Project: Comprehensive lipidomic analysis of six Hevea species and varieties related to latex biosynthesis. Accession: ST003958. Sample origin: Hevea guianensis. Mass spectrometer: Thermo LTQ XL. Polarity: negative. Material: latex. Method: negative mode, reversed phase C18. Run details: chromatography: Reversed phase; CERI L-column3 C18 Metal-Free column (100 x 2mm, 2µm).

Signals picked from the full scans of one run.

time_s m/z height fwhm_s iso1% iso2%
10 233.2 6.9e3 9 - -
14 1262.7 2.5e3 21 - -
18 502.1 2.4e3 5 - -
23 250.1 2.8e3 9 - -
24 233.2 6.6e3 14 - -
32 1146.0 2.7e3 13 - -
39 425.1 2.6e3 4 - -
42 250.2 2.2e3 9 - -
46 1146.0 2.2e3 16 - -
46 207.5 1.3e3 7 - -
46 1129.3 7.3e3 129 - -
47 233.2 5.9e3 18 - -
48 1262.7 2.3e3 24 - -
50 544.1 3.2e3 4 - -
51 205.3 1.3e3 6 - -
52 250.2 2.9e3 24 - -
61 210.9 4.6e3 5 - -
63 543.1 7.4e3 17 - -
63 425.1 2.1e3 7 - -
65 233.2 7.7e3 21 - -
65 328.9 3.5e3 13 - -
72 501.1 1.5e4 10 40 -
72 268.8 7.8e3 5 - -
72 266.8 5.9e3 7 - -
72 425.1 3.7e3 15 - -
74 219.8 2.1e3 9 - -
75 1262.7 2.3e3 18 - -
80 543.1 7.4e3 30 - -
82 249.1 1.4e4 29 22 -
82 210.9 3.5e3 11 - -
87 1146.0 2.8e3 77 - -
87 502.1 2.6e3 5 - -
87 250.1 2.4e3 4 - -
97 210.9 2.2e3 12 - -
100 642.1 4.4e3 80 - -
100 215.0 2.2e3 9 - -
100 544.0 2.2e3 18 - -
101 502.1 3.5e3 34 - -
102 1262.7 2.1e3 15 - -
115 249.1 1.4e4 25 20 12
115 543.1 7.5e3 31 - -
116 642.1 5.2e3 23 - -
117 880.4 2.0e3 10 - -
119 250.1 2.3e3 14 - -
122 425.1 3.2e3 16 - -
122 210.9 3.0e3 49 - -
124 250.2 2.9e3 8 - -
126 233.2 6.8e3 20 - -
126 880.4 1.8e3 9 - -
141 1163.1 2.2e3 15 - -
142 543.1 7.0e3 23 - -
144 425.1 5.5e3 13 - -
144 880.4 2.3e3 19 - -
146 501.1 1.1e4 18 - -
151 214.9 3.9e3 14 - -
156 233.2 7.3e3 30 - -
156 1129.3 7.1e3 22 - -
166 519.1 2.5e3 9 - -
167 543.1 7.2e3 18 - -
167 1146.0 2.9e3 45 - -
171 544.1 2.7e3 8 - -
171 538.1 3.2e3 8 - -
172 425.1 2.1e3 12 - -
175 529.2 3.7e3 16 - -
175 1106.1 3.1e3 277 - -
180 543.1 7.6e3 19 - -
180 219.8 2.7e3 12 - -
184 250.1 2.0e3 9 - -
185 1129.3 7.4e3 54 - -
187 233.2 6.3e3 33 - -
188 250.1 1.8e3 5 - -
194 1262.7 2.1e3 3 - -
199 502.1 2.7e3 15 - -
199 543.1 6.1e3 11 - -
200 643.0 1.7e3 8 - -
204 1262.7 2.3e3 11 - -
205 544.0 2.2e3 35 - -
207 233.2 6.6e3 24 - -
210 1146.0 2.4e3 11 - -
213 215.0 2.2e3 10 - -
216 249.1 1.5e4 78 - -
217 641.1 1.1e4 20 - -
221 1262.6 2.5e3 9 - -
223 425.1 3.0e3 21 - -
229 249.1 1.5e4 20 - -
230 1146.0 2.9e3 42 - -
232 250.1 1.4e3 9 - -
244 249.1 1.2e4 6 20 -
244 1129.3 7.5e3 71 - -
244 210.9 3.2e3 24 - -
246 641.1 1.2e4 69 - -
247 1262.7 2.2e3 22 - -
248 233.2 8.1e3 19 - -
250 1190.6 2.3e3 11 - -
250 250.2 1.9e3 8 - -
253 249.1 1.4e4 63 - -
259 543.1 7.8e3 125 - -
261 250.2 2.3e3 9 - -
268 210.9 3.2e3 13 - -
272 1262.7 2.2e3 17 - -
278 233.2 6.3e3 22 - -
278 880.4 2.0e3 10 - -
280 544.1 1.9e3 11 - -
280 1146.0 3.2e3 35 - -
282 250.2 2.2e3 12 - -
287 1122.3 3.3e3 34 - -
294 501.1 8.7e3 71 - -
296 233.1 5.4e3 20 - -
296 250.1 3.1e3 21 - -
298 544.1 2.2e3 7 - -
298 1129.3 7.9e3 17 - -
300 1122.2 2.7e3 15 - -
303 210.9 2.8e3 19 - -
307 1190.6 2.1e3 13 - -
309 641.1 1.2e4 67 - -
309 215.0 1.6e3 11 - -
313 1129.3 7.2e3 78 - -
315 211.0 4.2e3 19 - -
318 1122.3 3.1e3 258 - -
318 425.1 2.8e3 47 - -
321 249.1 1.3e4 15 - -
329 249.1 1.1e4 7 - -
330 643.1 2.1e3 13 - -
331 501.1 7.6e3 25 - -
335 214.9 2.2e3 26 - -
338 250.1 3.0e3 17 - -
340 233.2 7.0e3 23 - -
340 210.9 4.0e3 15 - -
340 1146.0 3.0e3 79 - -
341 425.1 3.5e3 7 - -
344 1262.7 2.5e3 34 - -
347 502.1 4.4e3 41 - -
349 250.2 3.2e3 7 - -
370 250.2 2.6e3 6 - -
378 502.1 5.1e3 23 - -
383 517.1 3.0e3 16 - -
389 210.9 3.1e3 51 - -
392 250.1 2.3e3 15 - -
394 641.1 1.2e4 91 - -
401 210.9 3.4e3 20 - -
406 425.1 4.9e3 70 - -
411 502.1 5.4e3 24 - -
412 543.1 8.1e3 124 - -
414 249.1 1.5e4 115 19 -
419 214.9 2.0e3 12 - -
422 485.2 2.0e3 16 - -
425 1106.1 3.4e3 163 - -
426 503.1 2.3e3 17 - -
426 1262.7 2.2e3 21 - -
427 425.1 4.7e3 89 - -
431 250.2 2.1e3 21 - -
431 880.4 2.3e3 17 - -
431 544.1 2.1e3 11 - -
436 1146.0 2.8e3 27 - -
439 594.2 2.7e3 17 - -
443 581.2 2.3e3 17 - -
449 641.1 1.1e4 156 - -
449 233.2 6.1e3 74 - -
449 210.9 2.3e3 8 - -
455 544.1 2.8e3 22 - -
457 502.1 6.8e3 114 - -
458 387.0 2.0e3 16 - -
459 1262.7 1.9e3 12 - -
465 250.2 3.0e3 32 - -
467 501.1 1.6e4 127 - -
471 517.1 3.6e3 49 - -
476 249.1 1.5e4 87 - -
479 543.1 7.2e3 102 - -
481 593.2 8.6e3 35 - -
485 501.1 1.6e4 101 - -
485 210.9 2.6e3 20 - -
486 594.2 4.9e3 32 - -
486 485.3 3.8e3 34 - -
500 517.1 3.4e3 7 - -
500 211.0 3.3e3 10 - -
500 529.1 2.2e3 17 - -
500 880.4 2.0e3 19 - -
504 1146.0 2.6e3 79 - -
506 214.9 2.0e3 20 - -
518 250.2 2.7e3 17 - -
525 573.4 2.7e4 13 25 -
528 513.4 3.2e3 9 - -
531 681.0 2.2e3 22 - -
533 503.1 5.2e3 99 36 -
538 485.3 6.9e3 48 - -
542 593.2 1.4e4 140 45 -
549 631.3 5.6e3 14 - -
549 1122.3 3.1e3 133 - -
553 573.4 1.8e5 14 29 -
553 641.4 2.3e4 16 - -
553 513.4 1.9e4 16 33 -
553 590.4 1.3e4 18 - -
553 625.4 1.1e4 16 - -
553 563.4 1.1e4 14 - -
553 572.4 9.8e3 16 - -
553 657.4 2.3e3 18 - -
557 210.9 2.1e3 26 - -
562 485.3 8.7e3 36 39 -
562 517.1 3.1e3 151 - -
566 249.1 1.4e4 51 - -
566 325.2 2.8e3 51 - -
571 214.9 1.8e3 36 - -
574 638.1 4.5e3 41 - -
574 1106.1 3.5e3 148 - -
574 250.1 2.9e3 36 - -
578 1262.7 2.4e3 54 - -
583 485.3 1.2e4 28 - -
583 1146.0 2.2e3 27 - -
585 638.2 4.5e3 75 - -
590 486.3 3.1e3 49 - -
593 637.1 1.1e4 118 - -
593 594.2 6.4e3 48 - -
599 233.2 7.9e3 83 - -
600 249.1 1.6e4 16 15 -
600 544.1 2.2e3 18 - -
608 249.1 1.5e4 50 - -
611 501.1 1.4e4 38 - -
611 713.2 2.7e3 25 - -
612 485.3 6.6e3 15 - -
615 473.3 3.3e3 6 - -
616 757.2 4.3e3 73 - -
621 233.1 6.8e3 16 - -
622 485.3 6.6e3 31 - -
627 250.1 2.9e3 29 - -
627 210.9 2.6e3 18 - -
631 250.2 2.6e3 27 - -
633 758.2 2.4e3 13 - -
634 543.1 7.4e3 110 - -
635 593.2 1.3e4 26 - -
635 233.2 6.1e3 27 - -
635 577.2 4.2e3 50 - -
648 594.2 5.8e3 63 - -
648 729.2 2.6e3 27 - -
649 757.2 4.2e3 28 - -
650 503.1 3.6e3 80 - -
650 621.2 2.1e3 15 - -
652 1146.0 2.7e3 85 - -
652 1262.7 2.5e3 13 - -
653 685.2 2.0e3 15 - -
655 637.1 7.8e3 33 - -
657 577.2 3.0e3 12 - -
662 1129.3 7.6e3 386 - -
662 944.9 2.4e3 14 - -
664 250.1 2.0e3 19 - -
668 729.2 3.6e3 23 - -
670 593.2 1.0e4 142 - -
675 485.3 4.9e3 15 - -
675 685.2 2.2e3 6 - -
678 642.1 3.6e3 79 - -
679 233.2 6.7e3 53 - -
679 519.2 3.7e3 10 - -
682 485.3 6.9e3 7 - -
682 543.2 2.2e3 6 - -
683 831.4 3.6e3 7 - -
684 502.1 5.8e3 66 - -
686 569.2 3.3e3 14 - -
686 685.2 2.5e3 8 - -
691 994.9 4.0e3 25 - -
691 1106.1 3.4e3 282 - -
695 250.2 2.8e3 24 - -
703 637.1 5.9e3 125 - -
704 249.1 1.5e4 26 - -
712 729.2 3.7e3 73 - -
713 757.2 3.1e3 16 - -
716 485.3 5.0e3 4 - -
716 1262.7 2.3e3 6 - -
720 477.3 2.5e3 22 - -
720 1044.9 4.3e3 12 - -
724 543.1 5.8e3 12 - -
724 250.1 3.1e3 14 - -
724 757.2 2.9e3 12 - -
726 1122.3 2.9e3 80 - -
732 543.1 6.2e3 19 - -
734 503.1 2.3e3 17 - -
735 770.5 3.5e3 14 - -
736 517.1 3.1e3 19 - -
736 210.9 2.4e3 11 - -
737 249.1 1.6e4 42 - -
737 233.2 7.3e3 39 - -
739 641.1 9.9e3 244 - -
741 729.4 7.7e3 16 58 -
742 1094.9 3.4e3 13 - -
742 250.1 2.9e3 34 - -
744 715.2 3.1e3 58 - -
746 789.2 3.1e3 34 - -
746 477.3 2.7e3 45 - -
757 543.1 6.3e3 25 - -
757 1146.0 2.4e3 60 - -
759 250.2 2.8e3 15 - -
762 503.2 2.3e3 9 - -
766 249.1 1.4e4 17 - -
766 485.3 4.8e3 25 - -
768 642.1 3.2e3 29 - -
768 517.1 2.8e3 15 - -
770 1144.9 3.6e3 11 - -
771 1122.2 2.6e3 15 - -
775 503.1 2.9e3 11 - -
776 713.2 2.1e4 88 - -
776 485.3 3.8e3 14 - -
777 1146.0 2.3e3 23 - -
784 485.3 3.1e3 22 - -
789 1262.7 2.6e3 21 - -
793 669.5 8.3e3 19 43 -
794 789.2 3.7e3 34 - -
795 249.1 1.5e4 49 19 -
799 425.1 4.7e3 16 - -
811 713.2 2.5e4 39 - -
812 1129.3 7.4e3 416 - -
812 1122.3 2.2e3 50 - -
813 461.4 3.6e3 23 - -
813 1163.1 1.9e3 12 - -
821 642.1 3.1e3 53 - -
827 714.2 1.3e4 255 - -
827 502.1 4.5e3 167 - -
828 880.4 2.0e3 9 - -
828 249.1 1.4e4 23 14 -
828 425.1 4.6e3 16 - -
830 653.4 4.1e3 20 - -
830 225.0 1.3e3 16 - -
836 735.2 2.6e3 15 - -
837 713.2 2.7e4 227 - -
841 443.2 7.3e3 12 - -
841 485.3 4.0e3 48 - -
842 805.2 3.1e3 18 - -
845 660.4 4.7e3 12 - -
849 715.2 4.1e3 134 - -
855 1262.7 2.8e3 20 - -
856 1122.3 2.9e3 23 - -
856 250.2 2.9e3 16 - -
859 233.2 7.2e3 37 - -
859 295.0 1.9e3 17 - -
861 663.5 2.9e3 8 - -
863 249.1 1.6e4 33 17 -
863 485.3 4.4e3 21 - -
863 545.2 2.3e3 9 - -
865 697.5 4.0e3 14 - -
865 987.6 3.3e3 9 - -
868 662.5 2.5e4 13 36 -
868 679.5 7.5e3 13 47 -
868 652.4 6.5e3 14 49 -
871 477.2 4.0e3 58 - -
871 517.1 2.7e3 19 - -
873 1122.3 2.7e3 103 - -
873 642.1 2.7e3 47 - -
875 593.2 9.1e3 41 - -
875 250.1 2.2e3 30 - -
877 805.2 2.4e3 19 - -
892 961.6 1.8e4 13 79 -
892 915.6 1.4e4 13 57 -
892 621.4 1.3e4 13 - -
892 951.6 8.2e3 16 - -
892 978.6 8.1e3 15 - -
892 485.3 4.2e3 28 - -
896 249.1 1.4e4 18 - -
896 233.2 7.2e3 32 - -
904 805.2 3.3e3 24 - -
908 502.1 4.6e3 80 - -
910 233.2 6.3e3 39 - -
913 250.2 3.0e3 14 - -
916 881.2 3.6e3 36 - -
918 485.3 4.5e3 28 - -
920 267.3 1.3e3 17 - -
922 517.1 3.2e3 44 - -
924 642.1 2.9e3 18 - -
927 880.4 2.0e3 13 - -
928 250.1 3.4e3 23 - -
928 1262.7 2.2e3 42 - -
929 881.2 2.6e3 18 - -
945 642.1 4.1e3 7 - -
946 1146.0 3.0e3 186 - -
947 543.1 6.6e3 85 - -
950 249.1 1.9e4 80 - -
950 488.2 1.3e3 13 - -
962 233.2 6.2e3 26 - -
964 789.2 8.2e3 80 - -
966 742.5 3.8e3 11 - -
967 250.2 4.0e3 11 - -
978 641.1 9.5e3 239 - -
981 714.2 1.1e4 303 - -
981 758.5 3.6e3 22 - -
982 485.3 4.5e3 71 - -
987 1135.7 5.4e3 12 94 -
989 791.5 1.3e4 15 43 -
989 789.2 9.3e3 35 - -
989 250.1 3.0e3 23 - -
996 233.2 6.6e3 32 - -
996 1119.7 4.9e3 9 - -
1002 833.5 4.7e3 11 64 -
1004 1106.1 3.2e3 261 - -
1005 502.1 5.0e3 83 40 -
1005 1146.0 2.7e3 71 - -
1005 729.2 2.5e3 18 - -
1006 233.2 6.5e3 16 - -
1006 517.1 3.2e3 83 - -
1012 1189.8 3.1e3 26 - -
1014 695.5 1.3e4 20 31 -
1014 806.3 3.0e3 27 - -
1014 1262.7 2.6e3 11 - -
1020 383.4 9.4e3 14 - -
1021 249.1 1.5e4 77 - -
